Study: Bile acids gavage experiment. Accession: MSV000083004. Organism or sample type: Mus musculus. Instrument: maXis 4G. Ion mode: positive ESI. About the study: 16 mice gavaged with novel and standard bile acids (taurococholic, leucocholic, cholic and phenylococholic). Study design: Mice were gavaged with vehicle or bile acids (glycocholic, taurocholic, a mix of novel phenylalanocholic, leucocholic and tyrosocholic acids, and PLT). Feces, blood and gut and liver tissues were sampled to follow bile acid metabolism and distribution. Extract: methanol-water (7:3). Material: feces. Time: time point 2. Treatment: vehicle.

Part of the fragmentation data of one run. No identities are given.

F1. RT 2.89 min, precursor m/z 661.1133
m/z: 453.0608,282.0276,471.0683,454.0592,472.0704,208.0609,300.0376,162.0573,246.0076,209.0676,283.0271,190.0512,455.0674,359.0351
norm. int.: 100,96,39,29,22,20,19,16,14,13,9,9,8,8

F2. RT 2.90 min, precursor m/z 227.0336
m/z: 162.0562,144.0473,174.9848,116.0553,210.0429,163.0580,220.0266,134.0634,107.0524,184.0041,184.9707,117.0656,174.0244,183.0327
norm. int.: 100,38,28,22,19,18,14,13,13,12,11,10,10,10

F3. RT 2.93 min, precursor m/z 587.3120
m/z: 231.1191,203.1202,182.0829,269.1142,356.1434,318.1493,175.0743,338.1280,320.1191,155.1195,387.1711,208.0651,147.0753,216.1006
norm. int.: 100,54,53,49,46,34,33,28,27,26,22,21,14,14

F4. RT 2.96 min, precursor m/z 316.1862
m/z: 277.1287,302.1230,259.1183,231.0745,233.1394,137.0612,284.1221,232.1063,257.1087,211.1006,130.0897,178.1372,191.0669,175.1157
norm. int.: 100,41,30,21,9,8,5,5,5,4,3,3,3,3

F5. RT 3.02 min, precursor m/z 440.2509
m/z: 352.1531,246.1120,369.1776,253.0836,440.2516,353.1553,147.0462,423.2271,107.0535,204.1245,247.1189,424.2254,370.1835,129.1419
norm. int.: 100,76,66,55,43,40,36,32,27,24,23,22,20,17

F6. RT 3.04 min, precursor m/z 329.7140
m/z: 132.0474,175.1212,86.1017,240.1338,244.1093,271.1757,212.1381,173.1306,158.0941,105.0617,120.0844,185.1677,156.1160,131.0851
norm. int.: 100,56,43,33,32,28,26,26,25,20,19,18,16,16

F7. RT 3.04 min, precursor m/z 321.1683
m/z: 223.1079,136.0779,147.1149,130.0892,319.1646,146.0658,219.1150,104.0573,260.1958,178.0845,188.0688,129.1024,86.1015,84.0843
norm. int.: 100,69,35,26,25,24,18,17,16,11,10,10,10,9

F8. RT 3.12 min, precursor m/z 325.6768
m/z: 120.0852,196.1448,147.1147,129.1060,197.1271,235.1104,294.1850,130.0878,84.0487,175.0874,136.0816,267.1800,130.0661,181.1286
norm. int.: 100,51,39,35,34,31,31,24,21,17,12,11,10,10

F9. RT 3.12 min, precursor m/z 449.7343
m/z: 136.0796,181.0991,397.2088,195.0696,275.1090,258.0727,129.1074,185.1262,157.1343,241.0994,213.1257,298.1745,155.1196,310.1678
norm. int.: 100,57,35,19,14,14,13,13,13,12,11,11,11,11

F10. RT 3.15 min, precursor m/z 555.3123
m/z: 537.3074,555.3198,100.0804,171.1499,155.1207,421.2139,271.2091,206.1166,538.3120,438.2219,539.3160,520.2709,422.2144,129.1048
norm. int.: 100,74,67,26,23,22,17,16,16,10,10,10,8,8

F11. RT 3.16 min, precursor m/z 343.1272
m/z: 343.1292,213.0656,146.0612,269.0558,267.1399,184.0981,325.1155,150.0561,196.0378,135.0466,295.2108,84.0839,310.1446,157.0737
norm. int.: 100,47,18,12,9,9,9,8,8,8,7,7,7,7

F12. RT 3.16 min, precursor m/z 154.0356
m/z: 128.0531,146.0615,117.0622,129.0466,132.0472,147.0703,130.0690,146.0272,119.0529,104.0519,116.0538,131.9794,145.0586
norm. int.: 100,82,14,13,12,9,8,6,6,5,5,5,4

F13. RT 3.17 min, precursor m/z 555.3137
m/z: 537.3033,100.0801,555.3146,538.3081,421.2106,146.0643,171.1531,155.1201,192.0618,172.1527,438.2345,539.3083,213.1230,439.2206
norm. int.: 100,66,65,59,42,34,29,21,21,17,16,16,11,11

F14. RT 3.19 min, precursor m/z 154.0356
m/z: 128.0521,146.0611,129.0481,99.0437,131.9768,132.0503,146.0322
norm. int.: 100,43,17,7,6,6,5

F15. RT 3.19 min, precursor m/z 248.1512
m/z: 225.0916,155.1198,112.1156,226.0920,113.0774,131.0497,210.0676,238.0406,207.0799,182.0735,103.0574,141.0728,197.0965,123.0505
norm. int.: 100,57,22,22,18,17,15,14,12,11,10,10,9,8

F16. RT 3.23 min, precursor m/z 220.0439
m/z: 146.0631,128.0547,132.0463,202.0199,201.9915,184.0119,192.0348,185.0072,204.0363,118.0718,186.0232,199.9946,147.0676,129.0613
norm. int.: 100,25,16,9,8,7,6,6,6,6,5,5,5,5

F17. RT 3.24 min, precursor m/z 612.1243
m/z: 266.0332,421.0684,439.0775,146.0622,284.0438,248.0242,230.0140,267.0343,422.0610,174.0561,423.0641,192.0611,116.0739,187.1395
norm. int.: 100,78,25,19,16,16,15,10,9,8,8,8,6,6

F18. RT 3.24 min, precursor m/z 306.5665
m/z: 146.0627,266.0314,238.0395,240.0507,147.0644,174.0566,222.0393,284.0453,267.0340,186.0203,248.0183,239.0407,128.0518,136.0773
norm. int.: 100,45,25,20,18,14,11,10,9,7,6,6,5,5

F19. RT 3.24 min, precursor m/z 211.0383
m/z: 146.0627,128.0535,184.0067,147.0659,202.0164,84.9656,122.9517,105.0752,133.0533,176.9887,132.0464,92.0647,150.9828,156.0748
norm. int.: 100,54,15,15,9,9,7,7,6,5,5,5,5,5

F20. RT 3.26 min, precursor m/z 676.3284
m/z: 676.3339,273.1281,275.1705,459.1895,86.1025,147.1172,402.1709,404.2142,218.1485,386.2013,150.0630,240.1379,441.1875,215.1359
norm. int.: 100,68,34,27,24,23,18,18,15,13,13,13,12,11

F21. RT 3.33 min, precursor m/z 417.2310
m/z: 253.1390,254.1427,156.0779,129.1085,415.2643,136.0659,136.0780,163.0409,123.0475,149.0640,171.1133,223.1625,305.1316,107.0516
norm. int.: 100,31,24,17,16,16,15,15,14,13,12,11,11,11

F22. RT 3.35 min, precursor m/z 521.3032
m/z: 185.1293,157.1352,169.1354,272.1609,197.1299,185.0942,385.7275,429.2445,473.2799,157.0993,175.1210,360.1937,186.1318,167.0833
norm. int.: 100,58,47,32,28,25,23,22,17,16,16,14,12,11

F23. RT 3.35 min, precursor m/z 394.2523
m/z: 185.1650,164.0719,175.1209,271.1731,213.1599,270.1451,189.0883,86.1002,279.1338,288.1515,136.0783,370.2415,147.1131,156.1169
norm. int.: 100,77,75,40,35,32,26,20,20,17,15,14,13,13

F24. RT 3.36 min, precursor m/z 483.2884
m/z: 253.1392,206.1189,191.0816,177.0583,201.1227,86.0979,150.0572,220.1375,107.0539,203.1111,180.0995,207.1190,310.2211,146.0607
norm. int.: 100,18,15,15,14,14,14,14,12,12,12,12,11,11

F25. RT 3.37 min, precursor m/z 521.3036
m/z: 185.1294,157.1357,185.0924,473.2812,169.1345,86.1034,272.1603,175.1178,360.1943,519.2621,157.0997,298.1738,186.1329,197.1247
norm. int.: 100,46,40,36,33,27,26,19,18,17,15,14,14,13

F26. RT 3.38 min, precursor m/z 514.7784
m/z: 277.1910,294.2142,206.1179,171.1155,86.1008,348.2271,278.1369,496.2806,217.1386,116.0734,497.2574,136.0789,485.2821,147.1163
norm. int.: 100,87,68,50,37,34,34,33,33,30,29,29,28,23

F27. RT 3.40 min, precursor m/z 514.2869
m/z: 514.2881,294.2184,277.1911,206.1197,496.2762,278.1389,278.1931,348.2301,143.1201,497.2775,207.1205,295.2216,147.1141,171.1116
norm. int.: 100,73,58,57,33,28,20,18,18,18,17,16,16,14

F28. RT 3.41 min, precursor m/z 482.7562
m/z: 187.1461,215.1390,425.2152,175.1194,216.1401,86.1019,188.1471,310.2089,213.0896,223.1079,136.0773,211.1428,142.1235,239.1420
norm. int.: 100,85,22,19,15,14,13,10,8,8,7,6,6,6

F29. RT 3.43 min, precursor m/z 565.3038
m/z: 199.1798,227.1787,272.1226,147.1161,217.1371,136.0794,199.1134,186.1055,177.1037,129.1062,157.1381,155.1112,276.1503,200.1809
norm. int.: 100,38,20,14,13,13,13,12,11,11,10,10,10,10

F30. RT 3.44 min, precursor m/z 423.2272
m/z: 159.0940,211.1444,246.1835,302.1172,141.0656,130.0685,147.1152,186.0883,274.1194,129.1055,200.1416,116.0727,166.0874,169.0643
norm. int.: 100,46,46,37,30,30,29,25,22,21,20,19,19,19

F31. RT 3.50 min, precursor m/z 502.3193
m/z: 206.1190,130.0898,254.1490,173.1300,205.1352,207.1189,171.1152,245.1469,131.0925,325.2194,136.0803,110.0744,334.2084,107.0501
norm. int.: 100,74,30,23,22,22,16,16,15,15,15,14,13,13

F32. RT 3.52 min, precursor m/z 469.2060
m/z: 206.1164,236.1314,170.0603,136.0804,455.2552,277.1855,294.2138,175.1176,467.2206,130.0890,224.0943,306.2173,159.0944,173.0950
norm. int.: 100,76,58,53,47,35,32,28,27,25,23,22,21,20

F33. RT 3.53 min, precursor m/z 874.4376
m/z: 612.3068,874.4388,263.1350,399.1951,214.1212,501.2764,484.2480,595.2846,613.3112,300.1350,313.1868,427.2256,513.2365,596.2852
norm. int.: 100,68,62,49,44,37,32,30,26,24,24,23,22,16

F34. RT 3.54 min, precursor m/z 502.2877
m/z: 236.1285,235.1428,137.0618,307.1970,206.1177,502.2845,120.0848,306.2112,179.0735,136.0790,237.1356,138.0686,156.0818,173.1303
norm. int.: 100,35,25,21,19,19,19,15,13,11,10,9,9,9

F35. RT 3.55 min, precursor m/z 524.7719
m/z: 129.1051,157.1001,175.1203,435.2716,288.2053,341.1072,120.0855,156.0788,187.1106,286.1408,436.2708,395.1549,102.0593,230.0778
norm. int.: 100,54,43,41,28,22,16,14,13,11,11,11,10,9

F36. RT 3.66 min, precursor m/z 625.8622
m/z: 623.0335,622.0289,263.1358,363.1732,624.0352,335.1810,222.0964,187.1453,510.2512,623.3175,185.1291,584.3347,215.1393,136.0787
norm. int.: 100,46,39,34,27,26,25,22,17,17,16,16,15,13

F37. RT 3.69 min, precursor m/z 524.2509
m/z: 203.0855,175.0910,166.0899,223.1093,120.0851,104.0552,118.0896,231.1703,143.1226,206.1179,263.1374,130.0709,259.1672,157.0974
norm. int.: 100,94,40,38,25,21,19,19,15,14,12,11,9,8

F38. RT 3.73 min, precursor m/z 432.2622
m/z: 136.0789,378.1648,260.1962,279.0979,215.1032,249.1594,147.1151,328.1836,187.1083,86.1008,129.1052,120.0826,201.1047,379.1609
norm. int.: 100,55,53,45,44,42,36,30,28,24,23,23,15,14

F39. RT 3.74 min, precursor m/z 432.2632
m/z: 136.0781,378.1629,215.1044,249.1589,279.0988,216.1217,147.1148,260.1964,130.0893,328.1886,187.1076,86.1008,137.0801,129.1039
norm. int.: 100,42,41,35,30,25,23,22,17,16,16,15,13,12

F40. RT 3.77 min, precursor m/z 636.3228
m/z: 263.1386,377.1884,349.1979,471.2271,555.2770,313.1778,488.2335,346.2010,295.1669,341.1708,621.2983,585.2988,323.1612,470.2329
norm. int.: 100,36,35,22,21,21,18,18,18,17,16,15,15,14

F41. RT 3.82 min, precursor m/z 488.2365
m/z: 166.0511,138.0574,122.0619,108.0501,295.1625,280.1256,167.0543,211.1456,126.0573,217.1310,148.0429,166.0882,180.1012,259.1446
norm. int.: 100,41,20,19,18,14,13,12,12,11,11,9,9,9

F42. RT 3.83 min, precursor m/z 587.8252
m/z: 187.1452,215.1393,180.1033,147.1159,188.1489,344.1169,260.1958,373.2783,303.1681,263.1346,86.1013,585.3106,130.0892,305.1917
norm. int.: 100,30,22,12,10,8,7,7,5,5,4,4,4,4

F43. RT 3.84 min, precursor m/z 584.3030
m/z: 187.1463,276.1743,180.1021,229.0917,181.1004,260.1348,260.1952,469.2498,120.0847,259.1058,294.1776,183.1487,232.1388,343.1651
norm. int.: 100,24,23,19,15,15,15,14,14,14,14,13,13,13

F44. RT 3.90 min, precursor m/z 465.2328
m/z: 465.2358,254.0691,361.1396,379.1495,343.1297,272.0782,136.0759,377.1382,341.1207,105.0739,110.0733,129.0708,256.0862,120.0844
norm. int.: 100,29,16,12,10,10,9,7,7,6,6,5,5,5

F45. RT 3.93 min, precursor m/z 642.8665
m/z: 212.1030,295.1375,408.2224,313.1508,426.2309,642.8737,409.2036,195.0775,187.1441,136.0787,184.1079,296.1349,381.2129,272.1687
norm. int.: 100,68,67,52,43,33,31,28,28,27,25,23,22,21

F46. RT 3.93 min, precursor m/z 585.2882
m/z: 166.0515,295.1636,585.2895,138.0569,167.0533,541.2620,126.0576,120.0836,251.1388,296.1685,277.1520,122.0636,263.1358,180.1020
norm. int.: 100,24,20,13,8,7,6,6,6,5,5,4,4,4

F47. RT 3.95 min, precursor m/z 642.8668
m/z: 408.2224,212.1021,295.1386,313.1477,409.2040,426.2296,390.2109,187.1459,296.1228,589.2997,385.2513,381.2106,184.1089,642.8669
norm. int.: 100,89,67,50,44,42,41,27,24,22,22,21,21,20

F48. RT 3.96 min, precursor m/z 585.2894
m/z: 166.0518,138.0590,585.2906,295.1665,120.0846,122.0644,116.0777,277.1501,180.1030,251.1456,167.0559,296.1653,541.2653,583.3450
norm. int.: 100,20,20,13,13,12,7,7,7,7,6,6,6,5

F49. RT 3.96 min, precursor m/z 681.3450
m/z: 203.1223,180.1080,231.1165,417.2414,661.3654,175.1222,158.1046,460.1877,346.1630,213.1213,530.3258,104.0584,345.1607,173.1296
norm. int.: 100,17,16,15,13,13,13,13,12,12,11,10,10,10

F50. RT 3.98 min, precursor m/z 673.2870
m/z: 673.2867,344.1679,173.1275,469.2543,343.1627,548.2138,180.1037,549.2123,177.0553,201.1265,345.1805,381.1074,216.1391,217.1385
norm. int.: 100,70,32,25,22,17,17,13,11,10,9,9,9,8

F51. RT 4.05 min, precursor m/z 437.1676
m/z: 378.0946,379.1011,420.1406,349.0602,421.1411,348.0872,367.0829,291.0614,350.0728,316.0612,325.0672,437.1736,295.1041,387.0694
norm. int.: 100,21,16,10,9,8,6,6,5,5,5,5,4,4

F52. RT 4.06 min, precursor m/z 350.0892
m/z: 295.0963,267.1009,343.0838,225.0911,249.0909,325.0742,268.1040,296.1002,221.0948,317.1025,253.0866,277.0877,267.0528,285.1116
norm. int.: 100,95,48,34,27,27,20,16,14,12,11,10,10,9

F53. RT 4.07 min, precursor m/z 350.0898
m/z: 295.0956,267.1024,249.0901,343.0859,296.1019,225.0920,221.0964,254.2014,268.1041,169.0993,325.0720,149.0632,277.0814,207.0777
norm. int.: 100,92,42,37,23,21,20,18,16,15,14,14,13,13

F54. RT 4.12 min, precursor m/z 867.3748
m/z: 867.3790,213.1242,405.2231,266.1589,518.2022,538.2884,205.0844,467.2313,618.2175,323.0872,703.7687,228.1322,387.1924,309.1572
norm. int.: 100,12,11,10,10,10,9,9,8,8,8,8,8,7

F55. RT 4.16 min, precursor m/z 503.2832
m/z: 213.1608,120.0839,241.1529,116.0759,169.1355,263.1385,214.1652,100.0809,112.1158,126.1304,86.1025,127.0899,141.1379,170.1361
norm. int.: 100,33,22,22,21,17,13,11,9,9,8,7,6,5

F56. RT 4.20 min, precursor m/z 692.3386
m/z: 159.0932,130.0688,147.1138,260.1952,187.1448,373.2810,504.3175,235.1196,160.0947,626.2609,215.1436,86.1020,229.1159,617.4108
norm. int.: 100,85,41,32,27,21,21,18,17,16,16,16,15,13

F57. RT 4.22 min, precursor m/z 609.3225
m/z: 206.1191,359.1576,277.1913,441.2548,440.2488,466.2369,458.2634,467.2339,360.1632,278.1940,207.1204,299.1376,236.1262,263.1384
norm. int.: 100,95,84,65,63,62,48,47,45,42,31,21,20,19

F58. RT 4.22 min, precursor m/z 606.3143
m/z: 206.1181,277.1894,440.2516,458.2609,359.1563,441.2487,466.2303,236.1316,606.3159,278.1898,459.2630,299.1418,180.1016,360.1654
norm. int.: 100,68,64,57,38,26,20,19,18,16,14,10,10,10

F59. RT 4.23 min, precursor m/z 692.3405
m/z: 130.0696,159.0938,147.1150,86.1008,235.1177,260.1991,187.0894,187.1423,554.2418,373.2750,504.3216,450.1950,186.0896,104.0575
norm. int.: 100,89,47,27,23,23,17,17,16,15,13,10,10,10

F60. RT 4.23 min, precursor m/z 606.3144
m/z: 206.1175,277.1895,440.2520,458.2633,207.1198,441.2515,442.2659,359.1598,299.1463,466.2316,459.2635,358.1438,278.1922,606.3126
norm. int.: 100,87,74,46,30,25,20,19,17,15,15,13,13,11

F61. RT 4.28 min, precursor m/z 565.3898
m/z: 565.3843,563.3438,180.1025,110.0736,333.0663,103.0586,335.1845,187.1434,158.0867,192.1002,130.0854,505.2822,137.0598,411.1754
norm. int.: 100,48,20,17,14,11,11,11,10,10,10,10,9,9

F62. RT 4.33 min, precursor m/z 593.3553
m/z: 215.1390,187.1463,554.2436,385.2440,272.1637,254.1465,357.2502,142.1256,572.2542,573.3625,152.1081,276.1577,555.2510,389.2410
norm. int.: 100,98,77,50,47,38,25,24,21,21,20,20,19,19

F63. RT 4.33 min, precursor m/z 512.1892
m/z: 373.1601,374.1562,289.1428,496.2114,187.1105,95.0924,399.1672,353.1522,329.1468,107.0141,147.1163,199.1161,248.1298,116.0753
norm. int.: 100,28,24,18,12,12,10,10,9,8,8,7,7,7

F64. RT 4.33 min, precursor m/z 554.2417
m/z: 554.2451,180.1025,538.2416,536.2436,552.2418,249.1639,120.0838,315.1087,518.2215,297.1171,185.1336,534.2123,494.2328,97.0345
norm. int.: 100,18,13,11,11,10,10,9,9,7,7,7,7,7

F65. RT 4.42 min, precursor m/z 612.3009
m/z: 612.3025,366.1537,180.1002,365.1458,490.2326,210.0756,323.1652,263.1396,116.0772,257.0959,325.1478,367.1662,492.2443,446.2419
norm. int.: 100,9,9,9,8,8,7,7,6,5,5,5,4,4

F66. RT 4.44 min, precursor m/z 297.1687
m/z: 285.1610,124.0797,164.0723,136.0792,211.1240,125.0850,212.1301,271.1420,283.1465,180.1052,225.1383,126.0943,270.1370,110.0615
norm. int.: 100,43,33,31,28,26,21,21,21,20,17,16,15,15

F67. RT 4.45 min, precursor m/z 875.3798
m/z: 875.3805,447.2726,593.3246,593.3530,591.3154,374.2426,448.2848,594.3433,229.1513,873.3641,209.0790,467.7803,334.1411,203.1024
norm. int.: 100,34,16,15,13,12,12,11,10,10,9,8,7,7

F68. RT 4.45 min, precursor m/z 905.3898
m/z: 905.3969,593.3336,592.3113,244.1245,903.3860,552.4009,591.3170,665.4905,594.3460,263.1410,493.1977,171.1110,181.1066,482.2291
norm. int.: 100,6,3,3,3,2,2,2,2,2,2,2,2,1

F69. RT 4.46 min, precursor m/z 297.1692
m/z: 285.1586,124.0789,164.0743,136.0779,211.1230,125.0857,180.1040,225.1411,283.1416,110.0649,120.0826,286.1641,212.1312,271.1388
norm. int.: 100,60,43,31,27,26,23,23,22,19,19,17,17,15

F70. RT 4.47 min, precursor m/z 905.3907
m/z: 905.3913,903.3878,353.0942,482.2228,593.3405,574.2428,180.1010,591.3235,591.2717,199.1792,439.1869,391.1561,263.1308,244.1301
norm. int.: 100,10,8,7,7,7,6,5,5,4,4,4,4,4

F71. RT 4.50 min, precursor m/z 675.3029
m/z: 383.1251,180.1033,384.1283,470.2603,181.1056,673.2868,305.1817,468.2604,345.1786,471.2661,303.1685,201.1283,304.1630,385.1248
norm. int.: 100,76,26,13,9,8,7,5,4,4,4,3,3,3

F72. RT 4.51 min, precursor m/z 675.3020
m/z: 180.1032,383.1246,384.1293,470.2623,181.1048,385.1253,303.1680,471.2664,166.0889,675.2964,673.2751,204.0367,345.1756,673.3063
norm. int.: 100,99,22,20,11,8,7,5,5,4,3,3,3,3

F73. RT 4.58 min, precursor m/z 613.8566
m/z: 316.1118,245.0769,429.1998,345.2273,232.1379,217.0820,317.1181,180.1012,612.3050,246.0845,458.3080,175.1179,177.0607,430.1909
norm. int.: 100,80,35,33,31,26,23,16,14,14,12,12,11,10

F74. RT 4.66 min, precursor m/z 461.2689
m/z: 389.2496,461.2683,390.2468,459.2846,133.1071,107.0859,135.1158,155.0742,316.0663,185.1313,180.1060,434.1823,130.0548,239.1815
norm. int.: 100,47,25,18,8,8,8,8,8,7,7,7,7,7

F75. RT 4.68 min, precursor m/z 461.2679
m/z: 389.2508,461.2711,390.2556,145.1066,144.1048,261.1081,191.1450,135.1183,267.1674,137.0986,279.0803,229.1288,177.0611,253.1966
norm. int.: 100,87,32,23,21,17,16,14,14,13,10,10,10,9

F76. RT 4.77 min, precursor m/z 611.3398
m/z: 180.1035,303.1683,527.1996,181.1040,447.2376,182.0804,429.2229,563.2158,545.1995,304.1746,609.3660,546.2161,509.1779,465.2542
norm. int.: 100,16,10,10,9,7,7,7,5,5,4,4,4,3

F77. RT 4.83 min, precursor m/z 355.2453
m/z: 202.2179,200.2018,171.1164,159.1166,135.1201,184.2074,105.0763,131.0909,95.0890,186.1366,117.0717,143.0901,211.1540,157.1082
norm. int.: 100,92,44,36,34,34,32,26,25,24,23,22,19,19

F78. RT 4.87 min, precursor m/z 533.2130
m/z: 142.9403,533.2169,531.3592,531.3247,531.2903,355.2575,417.2310,241.1940,243.1196,413.2624,513.3246,433.2361,169.1335,199.1459
norm. int.: 100,25,23,20,14,13,12,11,10,8,7,7,6,6

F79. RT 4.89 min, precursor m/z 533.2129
m/z: 142.9398,531.3400,241.1877,417.2355,418.2328,180.1049,160.9506,413.2667,144.9395,355.2673,356.2690,269.1837,435.2386,313.1683
norm. int.: 100,12,11,8,6,6,6,6,6,5,5,4,4,4

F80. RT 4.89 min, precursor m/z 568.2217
m/z: 527.1973,447.2411,411.2201,429.2305,355.2601,545.2089,465.2500,509.1882,469.2858,412.2243,448.2491,393.2081,430.2346,528.1990
norm. int.: 100,71,67,54,48,42,42,25,21,20,19,18,17,16

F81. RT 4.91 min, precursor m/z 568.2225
m/z: 527.1971,447.2408,411.2178,429.2307,355.2601,509.1842,545.2073,528.2010,465.2500,393.2082,469.2837,412.2128,487.3020,448.2447
norm. int.: 100,91,72,70,49,42,36,33,32,30,28,26,22,20

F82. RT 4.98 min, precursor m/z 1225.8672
m/z: 817.5803,818.5826,373.2715,391.2818,819.5876,409.2929,355.2602,374.2743,392.2848
norm. int.: 100,52,29,25,14,11,9,7,7

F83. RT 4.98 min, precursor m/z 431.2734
m/z: 431.2730,161.1330,135.1199,213.1620,355.2555,159.1191,337.2467,133.1042,215.1888,147.1201,313.2430,105.0792,157.1034,185.1301
norm. int.: 100,13,12,12,11,11,10,9,9,9,9,9,7,7

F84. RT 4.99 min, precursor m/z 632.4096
m/z: 355.2602,431.2744,373.2698,632.4126,356.2659,432.2739,357.2679,337.2577,374.2786,159.1187,343.2652,465.2529,429.2263,145.1024
norm. int.: 100,76,53,32,31,14,11,10,9,9,7,7,6,5

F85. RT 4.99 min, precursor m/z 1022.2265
m/z: 373.2710,391.2820,355.2613,817.5804,374.2756,818.5828,409.2909,356.2631,392.2849,819.5735,407.2769,410.2893,618.2376,375.2720
norm. int.: 100,59,35,30,27,20,16,11,8,7,6,5,5,5

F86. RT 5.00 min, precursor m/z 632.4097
m/z: 355.2604,373.2700,431.2763,356.2660,536.2337,374.2754,632.4186,223.1324,431.2326,432.2765,447.2463,149.1375,195.1392,391.2824
norm. int.: 100,72,43,29,22,22,11,10,10,9,8,7,6,6

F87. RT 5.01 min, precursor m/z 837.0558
m/z: 431.2744,432.2785,429.2582,373.2717,426.3221,355.2641,449.2839
norm. int.: 100,16,11,9,6,5,4

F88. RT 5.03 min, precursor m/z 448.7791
m/z: 355.2632,447.2447,429.2280,373.2769,118.0892,337.2488,159.1201,356.2677,161.1328,175.1517,195.1398,255.2060,446.2554,213.1661
norm. int.: 100,99,36,26,24,24,23,23,21,20,20,20,20,15

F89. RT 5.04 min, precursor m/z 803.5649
m/z: 341.2452,359.2579,342.2490,395.2863,360.2599,355.2632,373.2722,377.2725,323.2372,396.2908,393.0908,356.2635,397.3036,343.2487
norm. int.: 100,63,23,23,18,15,14,13,8,8,7,6,5,5

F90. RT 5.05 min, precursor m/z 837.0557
m/z: 431.2740,432.2786,373.2714,355.2615,632.9139,429.2571
norm. int.: 100,16,12,4,3,3

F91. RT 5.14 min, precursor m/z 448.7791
m/z: 447.2401,355.2621,429.2275,337.2537,356.2646,159.1205,430.2383,161.1352,373.2731,446.2726,195.1368,173.1335,411.2190,135.1191
norm. int.: 100,48,30,15,14,12,10,9,8,8,7,7,6,6
